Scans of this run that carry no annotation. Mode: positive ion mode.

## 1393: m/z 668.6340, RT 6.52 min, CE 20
57.0345 <136>  59.0500 <999>  87.0448 <133>  115.0758 <231>  117.0914 <595>  175.1326 <262>  199.1339 <338>  233.1749 <275>  283.2628 <612>  311.2946 <693>  395.3156 <113>  556.3438 <119>  563.4995 <94>  608.5074 <89>

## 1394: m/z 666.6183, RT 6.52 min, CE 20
59.0500 <438>  115.0755 <63>  117.0913 <233>  175.1331 <142>  233.1746 <86>  496.2686 <102>  497.2725 <356>  498.2754 <335>  552.3333 <137>  553.3353 <610>  554.3382 <999>  609.3971 <284>  610.4005 <927>

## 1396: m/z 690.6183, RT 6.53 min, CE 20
57.0343 <171>  59.0500 <999>  71.0588 <666>  71.0630 <168>  87.0446 <121>  115.0755 <193>  117.0913 <602>  133.0861 <111>  171.1376 <147>  175.1330 <287>  184.0734 <373>  233.1742 <213>  549.4863 <110>  575.5063 <129>

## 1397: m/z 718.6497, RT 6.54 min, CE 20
57.0344 <163>  59.0500 <862>  87.0447 <106>  99.0811 <84>  101.0967 <82>  108.0861 <79>  115.0758 <190>  117.0913 <507>  175.1330 <350>  184.0733 <999>  185.0768 <111>  233.1748 <242>  291.2165 <79>  577.5165 <544>

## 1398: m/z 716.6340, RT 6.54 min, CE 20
59.0500 <215>  63.9453 <48>  101.0602 <226>  117.0915 <149>  133.0860 <59>  175.1330 <55>  184.0728 <97>  233.1748 <66>  575.5033 <999>

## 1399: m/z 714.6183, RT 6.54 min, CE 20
52.9059 <95>  57.0344 <151>  59.0501 <999>  73.0293 <117>  101.0603 <159>  101.0968 <127>  108.0861 <161>  115.0758 <177>  117.0914 <556>  133.0853 <104>  175.1332 <288>  184.0736 <505>  233.1754 <250>  509.3867 <94>

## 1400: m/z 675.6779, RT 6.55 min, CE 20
57.0344 <60>  59.0500 <312>  115.0759 <59>  117.0913 <231>  175.1329 <144>  184.0731 <55>  233.1751 <66>  507.2646 <71>  563.3287 <817>  619.3911 <999>

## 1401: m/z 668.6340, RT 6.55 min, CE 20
57.0345 <228>  59.0500 <999>  87.0446 <182>  101.0965 <131>  117.0913 <611>  175.1326 <300>  199.1331 <311>  215.1280 <134>  233.1752 <202>  283.2630 <786>  311.2945 <514>  369.3010 <166>  409.3333 <151>  563.4980 <120>

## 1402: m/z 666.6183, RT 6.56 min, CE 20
59.0500 <375>  115.0757 <67>  117.0914 <210>  175.1329 <130>  233.1750 <68>  496.2682 <102>  497.2721 <329>  498.2751 <313>  552.3332 <131>  553.3349 <585>  554.3381 <999>  609.3968 <268>  610.4006 <914>

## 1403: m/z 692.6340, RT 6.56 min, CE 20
59.0500 <999>  73.0292 <187>  87.0447 <128>  101.0966 <137>  108.0863 <120>  115.0757 <200>  117.0913 <530>  133.0860 <136>  175.1328 <275>  184.0734 <123>  233.1734 <235>  551.5039 <379>  619.3896 <128>  675.4568 <131>

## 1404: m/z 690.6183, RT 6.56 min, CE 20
57.0343 <250>  59.0500 <999>  87.0448 <142>  99.0810 <90>  108.0860 <123>  115.0757 <280>  117.0912 <620>  133.0859 <134>  171.1377 <178>  175.1327 <378>  184.0736 <429>  233.1751 <229>  291.2148 <93>  549.4880 <138>

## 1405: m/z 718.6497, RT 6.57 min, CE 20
57.0344 <186>  59.0500 <964>  71.0601 <293>  87.0448 <124>  99.0810 <94>  101.0966 <127>  108.0861 <87>  115.0758 <184>  117.0914 <472>  175.1328 <318>  184.0733 <999>  185.0766 <107>  233.1745 <238>  577.5181 <538>

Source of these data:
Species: Homo sapiens
Mass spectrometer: Thermo Q Exactive Plus Orbitrap
Material: adipose tissue
Clinical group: obese
Run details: depot location: Visceral
Title: AdipoAtlas: A Reference Lipidome for Human White Adipose Tissue
Accession: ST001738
